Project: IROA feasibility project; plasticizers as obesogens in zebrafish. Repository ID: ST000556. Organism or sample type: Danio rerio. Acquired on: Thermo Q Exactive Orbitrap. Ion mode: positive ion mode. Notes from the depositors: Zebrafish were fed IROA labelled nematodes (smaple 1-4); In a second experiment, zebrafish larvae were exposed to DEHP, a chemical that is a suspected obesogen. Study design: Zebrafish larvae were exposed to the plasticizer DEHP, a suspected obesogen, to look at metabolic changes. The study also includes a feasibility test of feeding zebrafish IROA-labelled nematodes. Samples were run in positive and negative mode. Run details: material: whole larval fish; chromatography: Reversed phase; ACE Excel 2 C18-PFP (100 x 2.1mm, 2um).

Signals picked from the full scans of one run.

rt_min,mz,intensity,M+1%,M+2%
8.08,73.532,6.6e4,-,-
8.09,253.140,7.4e4,-,-
8.09,160.097,4.4e4,-,-
8.09,269.135,1.2e5,15,-
8.09,287.088,4.8e4,-,-
8.10,271.115,1.8e5,15,-
8.10,98.014,9.9e4,-,-
8.11,520.333,9.6e4,24,-
8.11,173.081,9.8e4,-,-
8.11,127.111,7.8e4,-,-
8.11,395.410,6.0e4,-,-
8.11,253.104,5.3e4,-,-
8.11,114.073,2.0e5,-,-
8.11,147.100,5.8e4,-,-
8.11,75.030,5.3e4,-,-
8.11,166.086,4.4e4,-,-
8.12,297.129,1.0e5,-,-
8.12,345.131,7.2e4,13,-
8.12,109.101,6.9e4,-,-
8.12,170.561,4.4e4,-,-
8.12,219.110,3.4e5,-,-
8.12,329.157,3.1e5,14,-
8.12,144.081,2.0e5,-,-
8.12,108.536,8.7e4,-,-
8.12,100.529,6.5e4,-,-
8.12,75.030,6.1e4,-,-
8.12,183.575,5.1e4,-,-
8.12,312.085,4.8e4,-,-
8.13,181.125,3.7e5,-,-
8.13,179.109,3.0e5,-,-
8.13,229.140,2.7e5,-,-
8.13,183.141,2.0e5,-,-
8.13,111.541,1.9e5,-,-
8.13,174.110,1.8e5,-,-
8.13,152.108,1.3e5,-,-
8.13,230.138,1.3e5,-,-
8.13,76.030,1.2e5,-,-
8.13,226.127,9.5e4,-,-
8.13,171.088,9.5e4,-,-
8.13,176.126,9.4e4,-,-
8.13,163.062,6.7e4,-,-
8.13,281.136,1.4e5,13,-
8.13,174.570,1.0e5,-,-
8.13,229.129,5.8e4,-,-
8.13,108.518,5.3e4,-,-
8.14,199.987,2.6e5,-,-
8.14,269.171,4.5e4,-,-
8.15,172.096,5.3e4,-,-
8.15,234.133,4.6e4,-,-
8.16,246.169,1.0e5,-,-
8.16,330.204,8.9e4,19,-
8.17,283.115,1.8e5,-,-
8.17,198.710,1.2e5,-,-
8.17,299.089,8.0e4,-,-
8.17,82.022,1.9e5,-,-
8.18,309.131,8.9e4,19,-
8.18,248.111,4.8e4,-,-
8.19,256.129,9.7e4,-,-
8.19,89.507,2.0e5,-,-
8.19,73.532,6.8e4,-,-
8.19,83.517,6.7e4,-,-
8.20,245.137,5.0e4,-,-
8.20,283.094,4.8e4,-,-
8.20,267.120,2.7e5,14,-
8.20,262.165,5.4e4,-,-
8.21,169.086,1.8e5,10,-
8.21,102.006,6.8e4,-,-
8.21,564.360,5.9e4,27,-
8.22,83.517,7.9e4,-,-
8.22,90.507,7.2e4,-,-
8.22,278.159,4.7e4,-,-
8.22,211.094,1.5e5,10,-
8.23,329.156,1.1e5,20,-
8.23,341.157,5.0e4,-,-
8.24,269.135,1.8e5,14,-
8.24,170.118,1.6e5,10,-
8.24,188.128,1.3e5,10,-
8.24,210.110,4.8e4,-,-
8.25,276.181,4.7e4,-,-
8.26,172.096,6.8e4,-,-
8.26,242.149,1.3e5,-,-
8.26,234.132,6.1e4,-,-
8.26,178.117,5.8e4,-,-
8.26,91.524,1.2e5,-,-
8.26,313.162,1.1e5,12,-
8.27,299.089,8.2e4,13,-
8.28,168.065,1.3e5,8,-
8.28,295.114,1.3e5,19,-
8.28,265.104,1.4e5,13,-
8.29,227.128,4.4e4,-,-
8.29,297.130,5.6e4,-,-
8.30,132.809,1.2e5,-,-
8.30,202.144,1.2e5,-,-
8.30,91.524,1.1e5,-,-
8.30,82.022,1.7e5,-,-
8.31,109.022,9.1e4,-,-
8.31,281.100,6.4e4,-,-
8.32,90.507,7.3e4,-,-
8.32,111.522,6.4e4,-,-
8.32,152.947,6.2e4,-,-
8.32,334.140,4.8e4,22,-
8.33,102.008,6.5e4,-,-
8.33,231.153,9.6e4,-,-
8.33,83.037,7.1e4,-,-
8.33,230.150,7.0e4,-,-
8.33,90.504,1.0e5,-,-
8.34,102.063,6.1e4,-,-
8.34,287.089,9.4e4,14,-
8.34,90.550,8.5e4,-,-
8.34,231.123,6.2e4,-,-
8.35,96.526,5.5e4,-,-
8.35,82.022,2.0e5,-,-
8.35,313.162,1.1e5,18,-
8.35,192.102,8.5e4,12,-
8.35,70.514,5.7e4,-,-
8.36,89.507,2.1e5,-,-
8.36,283.151,9.0e4,-,-
8.36,77.999,5.8e4,-,-
8.36,244.128,5.5e4,-,-
8.36,213.111,4.9e4,-,-
8.36,91.524,1.1e5,-,-
8.37,137.132,1.6e5,-,-
8.37,269.135,1.0e5,14,-
8.37,309.130,9.6e4,14,-
8.39,209.115,1.6e5,9,-
8.39,73.532,7.5e4,-,-
8.39,102.006,7.2e4,-,-
8.39,169.122,7.1e4,-,-
8.39,83.037,7.0e4,-,-
8.39,151.112,6.6e4,-,-
8.39,283.115,1.2e5,17,-
8.39,265.104,1.1e5,13,-
8.39,235.094,1.0e5,15,-
8.39,278.159,5.7e4,-,-
8.39,299.090,5.6e4,-,-
8.39,335.221,4.8e4,37,-
8.41,290.159,1.3e5,-,-
8.41,311.089,1.3e5,-,-
8.41,197.070,5.0e4,-,-
8.41,169.086,1.6e5,-,-
8.41,83.536,1.0e5,-,-
8.41,273.133,6.2e4,-,-
8.41,283.151,5.5e4,-,-
8.42,83.517,6.7e4,-,-
8.42,102.062,6.2e4,-,-
8.42,251.185,1.4e5,13,-
8.42,187.097,6.2e4,-,-
8.42,204.122,4.4e4,-,-
8.43,273.167,1.7e5,16,-
8.43,91.524,1.2e5,-,-
8.43,90.504,1.0e5,-,-
8.43,228.133,9.0e4,-,-
8.43,216.133,6.1e4,-,-
8.43,220.116,4.6e4,-,-
8.43,168.109,1.3e5,24,-
8.43,83.037,7.0e4,-,-
8.44,287.088,1.3e5,14,-
8.44,123.080,1.1e5,-,-
8.44,181.122,4.9e4,17,-
8.44,297.130,5.9e4,-,-
8.45,83.037,5.7e4,-,-
8.45,353.156,6.1e4,-,-
8.45,172.133,4.5e4,-,-
8.46,341.158,4.8e4,-,-
8.46,179.109,1.8e5,-,-
8.46,109.101,8.4e4,-,-
8.47,169.076,5.0e4,-,-
8.47,77.999,5.3e4,-,-
8.48,90.550,7.5e4,-,-
8.48,357.235,4.7e4,61,-
8.49,244.129,6.2e4,-,-
8.50,207.158,9.0e4,-,-
8.50,107.013,7.4e4,-,-
8.50,150.023,3.7e5,15,-
8.50,138.514,3.1e5,-,-
8.50,459.255,1.2e5,30,-
8.50,385.219,1.2e5,19,-
8.50,170.034,9.0e4,-,-
8.50,129.509,8.9e4,-,-
8.50,70.028,5.7e4,-,-
8.50,217.997,4.7e4,-,-
8.50,104.523,4.4e4,-,-
8.50,102.009,4.4e4,-,-
8.50,331.079,4.3e4,-,-
8.51,305.029,1.9e5,-,-
8.51,158.526,9.9e4,-,-
8.51,197.509,9.7e4,30,-
8.51,136.531,9.2e4,-,-
8.51,272.053,8.4e4,-,-
8.51,108.536,5.9e4,-,-
8.51,147.018,3.4e5,-,-
8.51,175.013,3.2e5,13,-
8.51,313.070,3.0e5,16,-
8.51,153.018,2.0e5,-,-
8.51,126.505,1.9e5,-,-
8.51,505.132,1.8e5,21,-
8.51,257.008,1.8e5,-,-
8.51,130.025,1.7e5,-,-
8.51,125.023,1.5e5,-,-
8.51,190.002,1.4e5,-,-
